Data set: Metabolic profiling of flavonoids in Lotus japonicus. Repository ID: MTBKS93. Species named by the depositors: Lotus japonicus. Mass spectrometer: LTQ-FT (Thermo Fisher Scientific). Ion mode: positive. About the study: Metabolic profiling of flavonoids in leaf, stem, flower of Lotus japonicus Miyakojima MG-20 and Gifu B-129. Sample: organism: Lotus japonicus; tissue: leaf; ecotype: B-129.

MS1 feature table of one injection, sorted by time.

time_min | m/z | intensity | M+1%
40.05 | 665.240 | 2.8e4 | -
40.05 | 322.157 | 1.6e4 | -
40.06 | 378.035 | 6.4e4 | -
40.06 | 853.252 | 4.1e4 | 42
40.07 | 1126.636 | 5.0e4 | -
40.07 | 650.272 | 4.0e4 | 20
40.07 | 551.335 | 1.8e4 | -
40.08 | 388.160 | 4.9e4 | -
40.09 | 1019.294 | 3.4e4 | 45
40.09 | 498.657 | 2.1e4 | 86
40.09 | 813.260 | 1.6e4 | -
40.11 | 756.271 | 4.7e4 | 37
40.14 | 249.206 | 4.6e4 | -
40.14 | 847.194 | 1.8e4 | -
40.14 | 643.127 | 1.8e4 | -
40.15 | 1139.611 | 4.2e4 | -
40.15 | 973.263 | 2.4e4 | -
40.17 | 271.188 | 2.4e4 | -
40.19 | 380.032 | 2.4e4 | -
40.20 | 376.038 | 6.5e4 | -
40.20 | 266.232 | 3.5e4 | -
40.23 | 534.239 | 5.6e4 | -
40.23 | 1120.728 | 4.3e4 | -
40.25 | 328.102 | 2.5e4 | -
40.27 | 638.171 | 1.6e4 | -
40.28 | 448.218 | 1.7e4 | -
40.28 | 756.365 | 1.6e4 | -
40.29 | 1126.649 | 6.1e4 | -
40.29 | 980.418 | 1.6e4 | -
40.30 | 266.232 | 3.4e4 | -
40.31 | 550.848 | 2.2e4 | 52
40.31 | 659.092 | 1.7e4 | 37
40.32 | 610.267 | 6.6e4 | -
40.32 | 811.920 | 3.3e4 | -
40.33 | 378.035 | 7.2e4 | -
40.33 | 304.640 | 1.7e4 | -
40.34 | 628.224 | 2.3e4 | 38
40.38 | 249.206 | 4.0e4 | -
40.38 | 379.039 | 2.8e4 | -
40.42 | 207.161 | 9.0e4 | -
40.42 | 366.176 | 1.6e4 | -
40.43 | 652.006 | 1.6e4 | -
40.45 | 266.232 | 3.9e4 | -
40.45 | 271.188 | 2.8e4 | -
40.47 | 562.334 | 2.0e4 | -
40.47 | 1024.337 | 1.6e4 | -
40.48 | 648.009 | 2.8e4 | -
40.49 | 540.950 | 4.4e4 | -
40.50 | 1023.334 | 3.1e4 | -
40.50 | 271.188 | 2.5e4 | -
40.51 | 481.030 | 8.4e4 | -
40.51 | 479.032 | 5.4e4 | 31
40.56 | 250.210 | 5.2e4 | -
40.56 | 272.190 | 3.1e4 | -
40.56 | 316.003 | 3.1e4 | -
40.58 | 378.035 | 5.8e4 | -
40.59 | 540.943 | 4.7e4 | -
40.59 | 312.007 | 3.7e4 | -
40.59 | 646.011 | 1.6e4 | -
40.61 | 266.232 | 3.6e4 | -
40.61 | 562.843 | 1.7e4 | -
40.63 | 551.343 | 4.1e4 | -
40.66 | 540.612 | 1.9e4 | -
40.67 | 249.206 | 3.5e4 | -
40.67 | 550.848 | 1.8e4 | -
40.68 | 377.043 | 5.4e4 | -
40.69 | 977.438 | 2.8e4 | -
40.70 | 378.035 | 6.8e4 | -
40.70 | 665.281 | 2.0e4 | -
40.70 | 887.223 | 1.6e4 | 56
40.74 | 271.188 | 2.6e4 | -
40.76 | 377.039 | 4.4e4 | -
40.77 | 808.265 | 1.8e4 | -
40.78 | 249.206 | 3.1e4 | 20
40.80 | 266.232 | 3.7e4 | -
40.80 | 977.564 | 2.0e4 | -
40.83 | 550.848 | 1.9e4 | -
40.86 | 1267.630 | 5.4e4 | 70
40.89 | 486.254 | 1.9e4 | -
40.90 | 810.391 | 6.9e4 | 11
40.94 | 378.035 | 6.7e4 | -
41.06 | 376.038 | 7.3e4 | -
41.06 | 266.232 | 3.9e4 | 19
41.10 | 667.297 | 5.4e4 | 43
41.11 | 249.206 | 3.7e4 | -
41.11 | 817.423 | 2.1e4 | 61
41.12 | 380.032 | 5.0e4 | -
41.14 | 207.161 | 1.1e5 | -
41.18 | 570.333 | 3.9e4 | -
41.18 | 409.213 | 3.3e4 | -
41.18 | 1116.996 | 1.7e4 | -
41.19 | 562.843 | 1.6e4 | -
41.20 | 810.389 | 8.2e4 | -
41.25 | 266.232 | 3.8e4 | -
41.25 | 476.249 | 1.6e4 | -
41.28 | 559.362 | 1.7e4 | -
41.28 | 377.041 | 1.6e4 | -
41.30 | 519.207 | 8.8e4 | 23
41.30 | 249.206 | 4.0e4 | -
41.30 | 812.990 | 2.1e4 | -
41.31 | 814.987 | 4.9e4 | 32
41.33 | 501.196 | 1.7e4 | -
41.35 | 818.982 | 2.6e4 | -
41.36 | 378.035 | 6.6e4 | -
41.37 | 816.961 | 3.2e4 | -
41.38 | 1101.655 | 2.2e4 | -
41.39 | 541.188 | 8.6e4 | -
41.43 | 267.238 | 4.9e4 | -
41.45 | 1103.655 | 4.1e4 | -
41.49 | 266.232 | 3.6e4 | -
41.50 | 667.297 | 3.2e4 | -
41.56 | 1141.657 | 2.8e4 | -
41.57 | 378.035 | 6.6e4 | -
41.57 | 848.297 | 3.5e4 | 45
41.57 | 1101.655 | 2.2e4 | -
41.57 | 550.848 | 2.0e4 | -
41.57 | 304.641 | 1.6e4 | -
41.64 | 1139.603 | 5.3e4 | -
41.64 | 652.223 | 2.0e4 | -
41.69 | 378.035 | 6.1e4 | -
41.69 | 266.232 | 3.8e4 | -
41.69 | 249.206 | 3.6e4 | 22
41.69 | 1101.655 | 2.2e4 | -
41.69 | 562.843 | 1.8e4 | -
41.70 | 207.159 | 6.6e4 | -
41.71 | 376.038 | 7.0e4 | -
41.74 | 700.281 | 1.8e4 | -
41.75 | 1119.334 | 5.9e4 | -
41.77 | 841.275 | 2.4e4 | -
41.78 | 998.237 | 2.6e4 | -
41.83 | 249.206 | 3.7e4 | -
41.89 | 271.188 | 2.4e4 | -
41.93 | 380.032 | 2.3e4 | -
41.96 | 249.206 | 3.8e4 | -
41.97 | 266.232 | 3.6e4 | -
41.99 | 378.035 | 6.3e4 | 21
42.04 | 810.395 | 7.5e4 | -
42.06 | 540.609 | 3.6e4 | -
42.07 | 249.206 | 4.0e4 | -
42.08 | 562.334 | 2.1e4 | -
42.10 | 376.038 | 6.5e4 | -
42.11 | 995.809 | 2.0e4 | -
42.13 | 271.188 | 3.1e4 | -
42.13 | 1118.679 | 1.6e4 | -
42.14 | 377.039 | 4.4e4 | -
42.19 | 378.035 | 6.3e4 | -
42.19 | 1101.655 | 2.3e4 | -
42.19 | 380.032 | 2.2e4 | -
42.19 | 905.377 | 1.8e4 | -
42.22 | 376.038 | 6.9e4 | -
42.22 | 614.265 | 3.7e4 | 32
42.25 | 266.232 | 4.0e4 | -
42.25 | 249.206 | 4.0e4 | -
42.26 | 379.040 | 4.6e4 | -
42.29 | 271.188 | 2.7e4 | -
42.30 | 376.038 | 6.6e4 | -
42.32 | 1143.555 | 3.1e4 | -
42.32 | 975.515 | 1.7e4 | -
42.35 | 560.788 | 2.0e4 | 36
42.36 | 378.035 | 6.3e4 | -
42.36 | 959.520 | 5.6e4 | 60
42.36 | 266.232 | 3.6e4 | 15
42.36 | 1121.532 | 2.2e4 | 62
42.36 | 1101.655 | 2.1e4 | -
42.36 | 550.848 | 1.8e4 | -
42.36 | 1144.558 | 1.8e4 | 50
42.36 | 562.842 | 1.6e4 | -
42.40 | 271.188 | 2.5e4 | -
42.44 | 633.272 | 2.4e4 | -
42.44 | 378.035 | 6.3e4 | -
42.44 | 249.206 | 3.9e4 | -
42.44 | 235.180 | 1.8e4 | -
42.48 | 377.042 | 5.5e4 | -
42.51 | 810.392 | 7.9e4 | -
42.54 | 249.206 | 4.0e4 | -
42.54 | 304.640 | 1.6e4 | -
42.55 | 376.038 | 6.7e4 | -
42.55 | 667.297 | 3.3e4 | 42
42.57 | 562.842 | 1.6e4 | -
42.61 | 266.232 | 3.6e4 | -
42.62 | 1126.645 | 4.1e4 | -
42.65 | 1253.615 | 9.4e4 | -
42.65 | 1255.621 | 2.6e4 | -
42.66 | 378.035 | 6.4e4 | -
42.67 | 1137.568 | 1.6e4 | -
42.68 | 1123.639 | 8.2e4 | -
42.68 | 1254.618 | 6.2e4 | -
42.68 | 249.206 | 4.0e4 | -
42.68 | 959.520 | 3.2e4 | 42
42.68 | 271.188 | 2.4e4 | -
42.68 | 1275.597 | 1.8e4 | 63
42.72 | 250.210 | 3.7e4 | -
42.72 | 570.825 | 2.6e4 | -
42.72 | 480.984 | 1.7e4 | -
42.74 | 1101.655 | 2.0e4 | -
42.75 | 611.288 | 2.6e4 | -
42.77 | 378.035 | 6.2e4 | -
42.77 | 459.222 | 1.7e4 | -
42.79 | 376.038 | 6.9e4 | -
42.79 | 1237.620 | 3.2e4 | 62
42.79 | 271.188 | 2.4e4 | -
42.79 | 380.032 | 2.4e4 | -
42.80 | 494.259 | 2.1e4 | -
42.82 | 378.035 | 6.0e4 | -
42.82 | 249.206 | 4.1e4 | -
42.83 | 562.843 | 1.7e4 | -
42.87 | 266.232 | 3.6e4 | -
42.90 | 249.206 | 3.4e4 | -
42.91 | 540.952 | 9.3e4 | -
42.91 | 818.911 | 2.5e4 | -
42.98 | 249.206 | 3.6e4 | -
42.98 | 1141.614 | 1.7e4 | -
43.04 | 266.232 | 3.7e4 | -
43.04 | 693.376 | 1.9e4 | -
43.05 | 968.347 | 6.4e4 | -
43.05 | 380.032 | 2.3e4 | 22
43.05 | 802.443 | 1.6e4 | -
43.05 | 967.313 | 1.6e4 | -
43.07 | 271.188 | 2.7e4 | -
43.09 | 610.273 | 8.9e4 | -
43.10 | 969.349 | 2.3e4 | 34
43.10 | 235.180 | 1.6e4 | -
43.12 | 989.326 | 2.8e4 | -
43.15 | 1102.659 | 1.6e4 | -
43.16 | 376.038 | 6.2e4 | -
43.16 | 804.386 | 1.6e4 | -
43.17 | 810.391 | 7.9e4 | -
43.17 | 814.967 | 1.6e4 | -
43.18 | 559.362 | 1.7e4 | -
43.19 | 540.611 | 2.3e4 | -
43.19 | 375.234 | 1.6e4 | -
43.23 | 249.206 | 3.9e4 | -
43.23 | 271.188 | 2.5e4 | -
43.27 | 959.520 | 4.1e4 | -
43.27 | 380.032 | 2.0e4 | -
43.27 | 1114.548 | 1.7e4 | -
43.27 | 771.213 | 1.6e4 | 37
43.29 | 378.035 | 6.2e4 | -
43.30 | 249.206 | 3.7e4 | -
43.32 | 1113.544 | 2.6e4 | -
43.33 | 1092.065 | 4.3e4 | 208
43.34 | 960.524 | 2.6e4 | -
43.34 | 545.782 | 1.6e4 | 61
43.34 | 610.271 | 1.1e5 | -
43.35 | 1093.569 | 3.6e4 | -
43.39 | 207.158 | 9.9e4 | -
43.39 | 810.394 | 7.5e4 | -
43.40 | 376.038 | 6.8e4 | -
43.40 | 271.188 | 2.9e4 | -
43.44 | 380.032 | 2.2e4 | -
43.46 | 719.179 | 4.8e4 | 32
43.47 | 816.965 | 2.6e4 | -
43.47 | 814.958 | 2.4e4 | -
43.48 | 378.035 | 6.5e4 | -
43.49 | 697.197 | 8.4e4 | 35
43.49 | 712.322 | 1.6e4 | 102
43.50 | 1120.681 | 2.2e4 | -
43.52 | 379.040 | 4.0e4 | -
43.52 | 1140.618 | 2.5e4 | -
43.52 | 271.188 | 2.1e4 | -
43.55 | 610.271 | 7.7e4 | -
43.55 | 459.222 | 3.1e4 | 27
43.55 | 562.334 | 2.2e4 | -
43.55 | 562.843 | 1.6e4 | -
43.57 | 249.206 | 4.2e4 | -
43.57 | 1178.449 | 2.6e4 | 54
43.57 | 1424.640 | 1.8e4 | 50
43.58 | 503.177 | 5.4e4 | -
43.60 | 378.035 | 7.2e4 | -
43.62 | 550.848 | 2.1e4 | -
43.62 | 1423.638 | 2.1e4 | -
43.63 | 503.189 | 3.3e4 | 25
43.63 | 465.233 | 1.0e5 | 23
43.63 | 967.405 | 5.7e4 | 51
43.63 | 984.381 | 2.8e4 | 32
43.63 | 1043.029 | 2.8e4 | -
43.63 | 1101.655 | 2.7e4 | -
43.63 | 527.146 | 2.3e4 | -
43.65 | 951.440 | 8.5e4 | 50
43.65 | 285.170 | 5.6e4 | -
43.65 | 991.372 | 4.6e4 | 40
43.65 | 266.232 | 3.7e4 | -
43.65 | 716.319 | 3.6e4 | 70
43.65 | 241.130 | 3.4e4 | 17
43.65 | 973.423 | 2.0e4 | -
43.65 | 465.226 | 1.7e4 | -
43.66 | 484.205 | 9.4e4 | -
43.66 | 946.485 | 9.5e4 | 61
43.66 | 1121.573 | 5.9e4 | 50
43.66 | 983.377 | 5.5e4 | -
43.66 | 1073.506 | 4.9e4 | 63
43.66 | 448.226 | 3.3e4 | -
43.66 | 948.433 | 2.2e4 | 88
43.66 | 1042.527 | 1.9e4 | 66
43.67 | 380.032 | 5.3e4 | -
43.68 | 519.152 | 2.6e4 | -
43.69 | 378.035 | 7.0e4 | -
43.69 | 266.232 | 3.7e4 | 16
43.70 | 531.139 | 2.1e4 | -
43.71 | 1102.659 | 1.8e4 | -
43.76 | 249.206 | 4.0e4 | -
43.76 | 271.188 | 2.3e4 | -
43.77 | 376.038 | 7.2e4 | -
43.79 | 266.232 | 3.0e4 | -
43.80 | 818.982 | 2.5e4 | -
43.84 | 1120.684 | 2.0e4 | -
43.84 | 821.908 | 1.6e4 | -
43.89 | 811.256 | 8.3e4 | -
43.90 | 380.032 | 2.2e4 | 19
43.91 | 376.038 | 6.6e4 | -
43.92 | 685.403 | 2.3e4 | -
43.93 | 1123.639 | 8.3e4 | -
43.96 | 271.188 | 2.9e4 | -
43.99 | 376.038 | 6.7e4 | -
43.99 | 562.843 | 1.7e4 | -
44.02 | 250.211 | 4.2e4 | -
44.06 | 550.848 | 2.0e4 | 57
44.09 | 476.249 | 5.2e4 | 25
44.09 | 459.222 | 1.8e4 | -
44.10 | 570.328 | 2.2e4 | -
44.12 | 376.038 | 7.0e4 | -
44.12 | 378.035 | 6.5e4 | -
44.14 | 481.205 | 5.1e4 | -
44.15 | 271.188 | 2.8e4 | -
44.16 | 249.206 | 4.3e4 | -
44.21 | 266.232 | 3.7e4 | -
44.24 | 250.210 | 4.7e4 | -
44.24 | 1075.343 | 4.7e4 | 60
44.25 | 540.610 | 3.7e4 | -
44.26 | 897.281 | 1.9e4 | -
44.27 | 1207.573 | 4.3e4 | 61
44.32 | 304.641 | 1.7e4 | -
44.34 | 249.206 | 3.6e4 | -
44.35 | 207.161 | 8.8e4 | -
44.37 | 266.232 | 3.5e4 | -
44.38 | 378.035 | 6.6e4 | -
44.38 | 249.206 | 3.9e4 | -
44.38 | 663.027 | 1.8e4 | -
44.39 | 561.238 | 2.0e4 | -
44.40 | 560.234 | 2.3e4 | -
44.40 | 328.021 | 1.8e4 | -
44.43 | 660.027 | 2.9e4 | 28
44.43 | 433.113 | 1.8e4 | -
44.44 | 1133.346 | 3.1e4 | -
44.44 | 513.056 | 1.7e4 | -
44.45 | 271.188 | 2.8e4 | -
44.46 | 666.021 | 2.1e4 | -
44.46 | 1128.391 | 7.8e4 | 60
44.46 | 1093.354 | 2.5e4 | 70
44.48 | 380.032 | 2.3e4 | -
44.48 | 1134.349 | 1.9e4 | -
44.49 | 378.035 | 7.3e4 | -
44.49 | 376.038 | 7.1e4 | -
44.51 | 225.071 | 1.9e4 | -
44.54 | 631.798 | 8.9e4 | 45
44.54 | 445.142 | 4.3e4 | -
44.54 | 630.793 | 2.8e4 | -
44.54 | 271.188 | 2.3e4 | -
44.54 | 631.282 | 1.8e4 | -
44.55 | 650.269 | 1.9e4 | -
44.55 | 1283.566 | 3.3e4 | -
44.55 | 447.139 | 3.0e4 | -
44.55 | 225.071 | 2.3e4 | -
44.55 | 254.530 | 1.6e4 | -
44.57 | 223.074 | 6.5e4 | -
44.57 | 953.474 | 4.2e4 | -
44.57 | 249.206 | 3.3e4 | -
44.57 | 831.347 | 2.7e4 | -
44.57 | 562.843 | 1.9e4 | -
44.58 | 1101.654 | 4.1e4 | -
44.58 | 266.232 | 3.1e4 | -
44.58 | 642.287 | 2.4e4 | -
44.60 | 1284.569 | 2.2e4 | -
44.61 | 551.351 | 4.3e4 | -
44.62 | 254.530 | 1.8e4 | -
44.63 | 570.322 | 2.1e4 | -
44.63 | 954.477 | 2.4e4 | -
44.64 | 1262.084 | 5.1e4 | -
44.65 | 223.074 | 4.5e4 | -
44.65 | 249.206 | 3.2e4 | -
44.65 | 271.188 | 2.4e4 | -
44.66 | 380.032 | 6.4e4 | -
44.67 | 572.257 | 2.5e4 | -
44.68 | 266.232 | 3.6e4 | -
44.69 | 508.066 | 1.1e5 | -
44.72 | 266.232 | 3.3e4 | -
44.73 | 250.211 | 2.5e4 | -
44.74 | 662.024 | 4.9e4 | 50
44.77 | 249.206 | 4.0e4 | -
44.80 | 1104.704 | 2.7e4 | -
44.80 | 376.038 | 7.0e4 | -
44.80 | 378.035 | 6.9e4 | -
44.80 | 271.188 | 2.3e4 | -
44.80 | 304.640 | 1.6e4 | -
44.82 | 235.180 | 1.6e4 | -
44.84 | 1139.601 | 2.5e4 | -
44.85 | 482.259 | 1.8e4 | -
44.88 | 266.232 | 3.4e4 | -
44.90 | 249.206 | 3.8e4 | -
44.90 | 1251.636 | 3.2e4 | -
